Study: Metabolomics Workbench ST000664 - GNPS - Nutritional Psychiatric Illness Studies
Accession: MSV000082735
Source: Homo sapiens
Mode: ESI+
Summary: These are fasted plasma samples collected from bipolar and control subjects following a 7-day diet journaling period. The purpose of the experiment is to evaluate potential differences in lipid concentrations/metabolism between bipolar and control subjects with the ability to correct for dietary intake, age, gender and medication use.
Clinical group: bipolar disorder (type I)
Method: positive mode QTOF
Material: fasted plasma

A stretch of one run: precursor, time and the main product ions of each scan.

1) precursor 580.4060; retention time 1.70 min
       m/z  abundance
  184.0735         45
  504.3400          3
  522.3546        100

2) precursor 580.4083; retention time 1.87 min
       m/z  abundance
  104.1078          2
  184.0732         12
  504.3430          6
  522.3557        100
  580.4079         14

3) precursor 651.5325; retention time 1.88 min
       m/z  abundance
   59.0625         13
  184.0764          2
  195.0353          2
  217.0238          2
  295.2511          1
  325.2121          3
  327.3105          1
  349.2094          2
  349.2213          1
  457.3243          7
  472.3734          2
  485.2521          1
  544.3201          1
  544.3480          3
  554.4767          3
  591.3100          2
  593.5050          1
  607.3342          1
  634.4819          1
  634.5032          1
  649.4647          1
  651.5292        100

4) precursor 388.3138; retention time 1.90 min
       m/z  abundance
   59.0626         80
   83.0513          3
  100.1119          2
  123.0817          3
  129.0536         13
  147.0670          9
  195.0377          2
  241.1801          2
  327.0774          4
  328.0851          5
  371.2285         24
  371.3217         35
  388.3155        100

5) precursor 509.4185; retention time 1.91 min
       m/z  abundance
   57.0724          6
   59.0623          5
  147.0262          4
  165.0358          8
  183.0457         24
  184.0436         11
  184.0630          4
  195.0404          9
  208.1725         13
  229.0071         64
  230.0047         20
  339.2812         10
  368.2812         20
  379.1235         15
  425.1997          5
  435.1753         29
  436.1489          7
  436.1805        100
  436.2372          7
  492.2308         85
  492.2824         22
  492.3161         16

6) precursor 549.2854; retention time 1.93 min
       m/z  abundance
   59.0633         16
   86.0974          1
  104.1024          1
  116.9678          1
  124.9961          1
  184.0724          8
  185.0788          2
  185.1017          1
  195.0334          2
  229.0015          1
  297.2080          1
  355.2794          3
  423.3509          1
  435.1583          2
  435.1920          2
  445.2238          1
  489.2979          1
  490.2331          2
  531.2749          1
  531.3536          2
  531.4343          1
  549.2875        100

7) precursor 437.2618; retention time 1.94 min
       m/z  abundance
   59.0626         15
  116.9683          2
  256.9666         15
  318.1684          2
  319.1948        100
  337.2004         12
  377.1532          8
  377.2367         10
  379.2275          8
  420.1872          3

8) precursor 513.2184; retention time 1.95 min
       m/z  abundance
  146.8729          2
  148.8890          3
  184.0727          3
  185.0791          2
  232.9827         18
  250.9884          4
  319.1960         13
  393.1832          1
  442.3852          2
  453.1491          1
  457.1520         66
  457.1941          2
  460.3842          2
  478.3981          3
  495.3668          2
  496.4070          7
  513.2219        100

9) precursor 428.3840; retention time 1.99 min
       m/z  abundance
   59.0629         67
   81.0702          3
  229.9138          1
  271.1552         15
  325.3309          5
  327.2123          2
  335.1924          5
  369.1539         16
  393.3407         16
  411.1920          4
  411.3224         11
  428.3810        100

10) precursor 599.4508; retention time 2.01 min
       m/z  abundance
   59.0630          6
  319.1943        100
  337.2047         10
  526.2939          3

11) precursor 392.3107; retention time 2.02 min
       m/z  abundance
   81.0220          2
   98.9759          1
  149.0231         11
  150.0272          5
  195.0512          4
  207.1696          1
  221.1681          2
  236.1639          1
  250.1716          2
  262.1790         12
  262.1974          2
  271.9377         11
  276.1970         17
  334.1584          8
  334.1907          3
  346.2601          4
  374.3105          5
  392.3115        100

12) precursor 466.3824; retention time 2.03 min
       m/z  abundance
   93.0735          5
  107.0857          5
  145.0997          5
  149.1301          5
  189.1653          4
  201.1633          5
  254.2514          4
  275.2729          3
  279.2311         14
  329.2439          6
  347.3008          3
  371.3347          3
  387.3289          3
  389.3292          6
  389.3528          5
  403.3531        100
  413.3423         48
  421.3546          8
  431.3483         49
  431.3769         12
  449.3636         57
  449.4071          4

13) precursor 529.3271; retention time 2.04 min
       m/z  abundance
  104.1058          9
  162.9481          2
  184.0730          3
  195.0421          3
  240.0971          2
  290.9346          2
  327.2807          4
  327.2928          2
  335.1304         11
  335.1739          2
  335.2222         14
  409.1814          3
  409.2470          1
  445.2019          5
  470.2751          7
  473.1248          6
  489.2126          2
  492.2684          7
  492.3391         16
  492.3643          5
  499.7835          4
  529.3292        100

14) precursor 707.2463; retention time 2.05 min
       m/z  abundance
  184.0778          2
  217.0101          4
  232.9944          5
  324.9038          9
  325.2178          4
  342.9185          4
  427.0127        100
  445.0323         11
  457.1494         38
  512.3432          6
  513.2198         30
  513.3436          4
  513.3672          5
  533.3406          6
  647.3378          3
  707.2466         85

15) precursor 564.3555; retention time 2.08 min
       m/z  abundance
  104.1049          9
  116.9683          5
  195.0354        100
  279.2215          5
  279.2468          7
  283.1870          7
  284.1913         18
  339.2456         18
  340.2570         22
  370.2042         11
  379.3130          6
  433.3286         11
  460.1622          8
  506.3632         47
  510.4188          7
  511.4141         15
  529.4225         68
  547.3541          6
  547.4359         39
  547.4614          8
  564.3509         18
  564.3628         16

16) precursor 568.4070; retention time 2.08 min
       m/z  abundance
  104.1077          4
  184.0735         16
  374.3054          4
  492.3458          6
  510.3549        100
  568.4075         12

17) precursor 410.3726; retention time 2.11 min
       m/z  abundance
   59.0628         52
   71.0860          1
  113.1322          1
  115.0782          2
  149.0233         30
  167.0330          3
  261.1511          3
  279.1631          3
  352.3199          3
  375.2563          3
  393.2281          6
  393.3255          3
  410.3732        100

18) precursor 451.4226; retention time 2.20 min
       m/z  abundance
   59.0624          6
  100.1133          8
  147.1165          3
  244.9991          6
  321.0287          3
  335.2992          6
  352.3171         17
  378.0865          2
  390.9693          3
  405.3892          2
  433.2920          3
  433.3771          3
  434.1563        100
  451.4265         12

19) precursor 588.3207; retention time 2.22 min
       m/z  abundance
   83.0866          1
  100.1127         17
  244.9978          2
  377.0894          6
  433.1522         42
  489.2137          1
  588.3217        100

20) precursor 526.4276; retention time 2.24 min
       m/z  abundance
   86.0984          4
   89.0602          3
  125.0000          9
  133.0866          9
  177.1121          4
  184.0728        100
  185.0755         45
  186.0776         33
  327.2008         35
  508.3594         10
  508.3928          3
  509.1858         11
  509.4068         19

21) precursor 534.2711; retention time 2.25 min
       m/z  abundance
  244.9952          7
  321.0329         14
  377.0890         32
  433.1522        100
  474.2328          5
  475.2703          2
  489.2085         10
  534.2771         68

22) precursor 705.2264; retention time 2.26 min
       m/z  abundance
  217.0172         33
  455.1330         22
  509.5584          3
  511.1963        100
  705.2256         91

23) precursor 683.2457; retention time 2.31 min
       m/z  abundance
  146.8749          2
  195.0362         24
  232.9812          7
  295.0037          2
  324.9077         13
  342.9277          2
  427.0121        100
  445.0233         14
  623.3459          6
  623.4389          4
  683.2488         90

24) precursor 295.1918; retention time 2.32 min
       m/z  abundance
   56.9670          1
  116.9678          8
  117.9694          1
  134.9759          1
  152.9882          1
  195.0360         12
  196.0368          4
  237.0829          9
  277.2172          1
  295.1942        100

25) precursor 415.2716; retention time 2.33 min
       m/z  abundance
  295.1942        100
  313.2027         17
  355.2165         19

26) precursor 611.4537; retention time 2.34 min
       m/z  abundance
  277.2195          3
  278.2192          3
  279.2319          5
  280.2325          2
  294.2528          2
  295.1939        100
  296.1919          2
  313.2040         17
  355.2166          7
  355.2384          3
  373.2490          2
  404.3575          3
  489.2115          2
  490.2237          4
  491.2228          4
  540.4529          4
  551.1122          3
  551.4356         90
  558.4587          9
  569.4354          2
  576.4709         11
  594.4844         14

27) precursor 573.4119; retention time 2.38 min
       m/z  abundance
  116.9666          4
  195.0360         37
  217.0187          5
  256.9608          4
  289.1447          2
  317.1794          3
  453.1846        100
  471.1956         19
  471.2335          2
  513.2166         23
  513.2491          2
  513.3250         15
  513.3502          6
  514.3189          2
  519.4302          3
  543.3245          2
  555.4572          3

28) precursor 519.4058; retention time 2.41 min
       m/z  abundance
  119.0809          5
  147.0917          2
  171.0986          9
  239.1607         35
  295.1880          9
  295.2208         11
  295.2462          3
  301.2052          9
  325.2821         12
  336.1927          5
  355.2254          6
  433.1830          7
  433.2285         10
  459.1986         91
  459.2204         23
  471.0184          7
  484.3630         15
  484.3884         11
  501.3939          7
  502.2230         11
  502.3876         15
  519.4061        100

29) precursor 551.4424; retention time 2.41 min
       m/z  abundance
   59.0636         27
   60.0826          6
   86.0993          5
  104.1044          6
  125.0036          2
  153.0022          7
  184.0735        100
  185.0732         21
  185.0918          8
  195.0314          5
  295.1983         33
  469.2344         16
  471.3708          8
  491.2368          4
  497.4153         13
  507.3495         17
  533.3727         31
  534.4447         13
  551.4438         40

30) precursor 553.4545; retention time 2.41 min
       m/z  abundance
   59.0617         58
  195.1123         14
  196.0370         10
  359.2587         19
  449.2724          5
  454.3858         21
  553.4501        100

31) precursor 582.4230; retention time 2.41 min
       m/z  abundance
  104.1073          3
  184.0735         11
  506.3597          6
  524.3708        100
  582.4293         11

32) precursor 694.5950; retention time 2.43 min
       m/z  abundance
  100.1125         11
  184.0718          3
  217.0131          2
  411.0388          4
  487.2800          2
  526.3736          5
  548.3665          3
  579.5353        100
  634.4385         26
  636.4790          6
  636.5103          2
  694.5873         40

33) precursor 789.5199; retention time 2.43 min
       m/z  abundance
  116.9657          7
  184.0720          4
  195.0364        100
  217.0255          8
  401.1929         10
  401.2144          6
  411.0476          6
  473.2786          3
  487.2725          5
  524.3572          4
  530.3757          4
  546.3573         20
  547.3559          9
  595.2230          6
  595.4008          4
  595.4303         12
  595.4496          4
  646.3111          4
  727.3157         16
  729.2914         12
  729.4008         17
  772.5140          3

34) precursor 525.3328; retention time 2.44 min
       m/z  abundance
   86.0977          5
  104.1076         25
  105.1106          7
  124.9997          7
  166.0614          2
  184.0737        100
  185.0769         28
  258.1106          3
  341.3095          2
  342.3102          7
  448.2912          3
  507.3640         52
  523.6976          4

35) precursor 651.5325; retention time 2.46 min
       m/z  abundance
   59.0619         16
  124.9998          1
  184.0726         52
  185.0781         13
  233.0071          2
  368.0136          2
  649.3470          3
  651.5255        100

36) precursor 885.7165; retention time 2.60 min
       m/z  abundance
  321.2097         46
  339.2221          9
  603.2811          3
  603.4670        100
  764.4675          3
  825.4415          2
  825.5032          8

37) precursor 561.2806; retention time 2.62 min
       m/z  abundance
   59.0628         12
  195.0367          2
  321.2057          4
  321.2384          6
  367.2001          2
  367.2380          2
  403.3256          3
  441.1664          8
  455.1229          2
  479.1866          4
  479.2127          8
  501.1029          2
  501.1719          7
  501.2042          2
  501.2784          3
  501.3120          3
  503.2379          2
  503.2662          2
  526.3811          3
  543.4840          3
  559.6253          3
  561.2819        100

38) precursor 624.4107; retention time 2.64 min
       m/z  abundance
   59.0631         24
  184.0747          8
  219.1834          4
  295.2361          6
  504.2228          4
  504.2523         11
  506.2860          8
  507.3810          3
  520.2781          4
  562.3298          9
  564.2539          4
  564.2908          3
  564.3131          4
  564.3361          2
  564.4014          3
  589.4504          7
  589.4838          2
  589.5044          5
  607.2941          2
  607.4572          5
  607.4727          4
  624.4108        100

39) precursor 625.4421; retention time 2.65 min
       m/z  abundance
   59.0627          8
  195.0384         10
  237.0850         24
  371.0559          3
  431.1062         17
  431.2038          3
  431.2417          4
  503.1662         10
  503.1900          5
  505.2216          4
  521.2621          2
  563.3525          2
  565.0923          2
  565.1637          8
  565.2300          3
  565.2684          4
  565.3373          4
  565.3976          2
  590.4702          2
  608.3721          2
  608.4668          3
  625.4361        100

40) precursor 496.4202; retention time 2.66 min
       m/z  abundance
   89.0616          8
  104.1063          4
  124.9969          1
  133.0872         11
  155.1168          1
  166.0616          2
  177.1184          7
  184.0730         24
  184.0975          2
  217.0151          4
  258.1239          2
  283.1743         22
  283.1964          6
  313.2712          7
  436.2738          2
  438.1964          1
  443.3387          2
  455.1498          3
  461.3553          3
  478.3267         13
  479.3925         34
  496.4208        100

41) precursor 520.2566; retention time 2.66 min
       m/z  abundance
  147.0196         14
  184.0690          4
  195.0396          9
  251.1996          3
  279.2365         19
  321.0251         14
  321.0420          9
  377.0890        100
  433.1462         19
  433.1749         14
  467.3807          6
  485.4058          4
  503.2248         70
  503.2564          5
  503.3052         13
  503.3980         24
  503.4153         57

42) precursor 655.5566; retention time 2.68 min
       m/z  abundance
  337.0247          3
  393.0859          3
  394.0898          3
  470.1207          2
  525.1790          5
  526.1836         13
  581.2418         11
  582.2451         44
  637.3053          4
  638.3059        100

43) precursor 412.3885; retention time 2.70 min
       m/z  abundance
   59.0630         68
  100.1123          9
  148.8928          2
  149.0305          4
  217.0173         12
  218.0185          8
  232.9791         11
  250.9939          4
  292.9992         12
  352.0401          7
  377.3281          3
  395.2950          2
  395.3764          2
  412.3873        100

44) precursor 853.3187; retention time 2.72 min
       m/z  abundance
  217.0181         27
  659.2829         67
  735.2539          2
  793.2184          2
  793.2748          1
  853.3085        100

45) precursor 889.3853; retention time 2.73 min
       m/z  abundance
   59.0629          7
  195.0363         30
  253.0896        100
  695.3541         32
  831.3478          3
  889.3853         28

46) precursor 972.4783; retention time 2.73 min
       m/z  abundance
  581.2403         18
  637.3045        100
  638.3105          3
  654.3279         23
  972.4742         14

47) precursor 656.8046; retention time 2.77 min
       m/z  abundance
  393.0898          2
  471.1249          2
  525.1732          4
  526.1807          3
  527.1898          7
  581.2436         13
  582.2396          9
  583.2470         36
  584.2559          7
  637.3063         37
  638.3059          5
  639.3088        100
  640.3124         20
  654.3330          4
  656.8107          5

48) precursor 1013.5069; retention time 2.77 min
       m/z  abundance
  100.1173          4
  376.3224         21
  377.3299          6
  393.0902          4
  525.1751          5
  581.2223          6
  581.2448          6
  637.3029         79
  637.3307         11
  638.2957          9
  654.3386         14
  659.2858         21
  660.2927          7
  683.2307          5
  695.3529         29
  736.4084        100
  893.2064          4
  893.2502         19
  893.3023         19
  953.3101          5
  953.5236         13
  974.9315          5

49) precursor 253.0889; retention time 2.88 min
       m/z  abundance
   59.0630         38
   88.9374          3
  114.9527          2
  116.9684         71
  134.9786          5
  152.9891          2
  195.0362        100
  253.0895         12

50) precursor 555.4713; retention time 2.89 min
       m/z  abundance
   59.0633         22
  195.0411          2
  207.0377          2
  223.0635          5
  224.0629          4
  267.0011          3
  267.9994          3
  281.0502          6
  282.0497          5
  297.0917          2
  355.0695         10
  356.0703         13
  356.0841          5
  371.1069         10
  372.1031         23
  452.2594          5
  492.4225          3
  497.2796          2
  520.1362          3
  538.1389          2
  538.1749          2
  555.4707        100

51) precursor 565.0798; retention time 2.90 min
       m/z  abundance
  116.9677          4
  195.0360         29
  268.9493          3
  310.9944          5
  329.0070         13
  353.0490          3
  371.0543        100
  505.2890          4
  565.0801         11

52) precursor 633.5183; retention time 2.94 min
       m/z  abundance
   59.0630         36
  195.0366          1
  281.2502          2
  320.2040          2
  321.0310          2
  351.1776          1
  353.2101          8
  355.2184          5
  427.1393          2
  492.3799          3
  513.3170          1
  537.3301          4
  573.2863          2
  616.1734          5
  633.5173        100

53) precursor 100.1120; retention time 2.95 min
       m/z  abundance
   53.0418          4
   55.0575        100
   59.0632          2
   83.0874         75
  100.1141         55

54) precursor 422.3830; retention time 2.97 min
       m/z  abundance
   71.0900          4
   89.0616          8
  107.0667          3
  116.9670          3
  133.0841          7
  149.0288          4
  151.0967         14
  195.0349          8
  257.1770          3
  257.9254          2
  273.9888          2
  301.2716          4
  302.0176          3
  319.2857        100
  321.2069         11
  360.0373          3
  369.3246          3
  387.3309         12
  404.3520          4
  405.3063          5
  405.3575         45
  422.3821         20

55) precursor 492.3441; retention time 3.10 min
       m/z  abundance
  100.1132          3
  163.0155          1
  166.0600          1
  181.0264          1
  251.0460          6
  272.1683          2
  307.1046          9
  320.3304          3
  320.3485          1
  338.3345          2
  338.3687          1
  363.1716         31
  411.1042          1
  419.2287         12
  419.2538          4
  433.2615          5
  433.2880          3
  457.3848          1
  474.3263          2
  475.2610          1
  475.2976         25
  492.3445        100

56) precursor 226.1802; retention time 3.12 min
       m/z  abundance
   67.0556          9
   69.0735          9
   79.0534         10
   81.0706          8
   83.0503         11
   91.0584         11
   95.0869         13
  107.0863          5
  109.0986          9
  121.1005          6
  131.0864         21
  147.1170          8
  149.1329         11
  163.1472         15
  173.1320         48
  180.1719         12
  191.1451         15
  198.1877          6
  208.1626          9
  208.1729         19
  209.1536         22
  226.1777        100

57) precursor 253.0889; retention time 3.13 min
       m/z  abundance
   59.0630         37
   88.9365          3
  114.9532          3
  116.9684         67
  134.9790          5
  152.9906          3
  195.0358        100
  253.0875         14

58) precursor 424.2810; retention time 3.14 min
       m/z  abundance
   59.0610          6
   89.0613         21
   96.9936         10
  133.0895         12
  149.0275         41
  184.0783          3
  237.1479        100
  239.1466         70
  266.1454         20
  323.2212         18
  323.2377         15
  389.3168         20
  389.3324         32
  407.2574          8
  407.2730          6
  407.2930         12
  407.3293         12
  407.3419         51
  424.2802         84

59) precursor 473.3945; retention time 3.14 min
       m/z  abundance
   59.0637          2
   70.0684          4
   88.0772         75
  116.9666         11
  195.0344         43
  228.2003          7
  237.0884         20
  244.1938          3
  279.0947         35
  279.1071         11
  473.3955        100

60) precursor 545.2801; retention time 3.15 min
       m/z  abundance
   91.0565          7
  123.0304          2
  165.0317          4
  183.0423         18
  229.0019         25
  240.0807          2
  240.0946          2
  379.1018         18
  417.1730          3
  435.1717        100
  474.4360          2
  485.3123          2
  545.2719         34
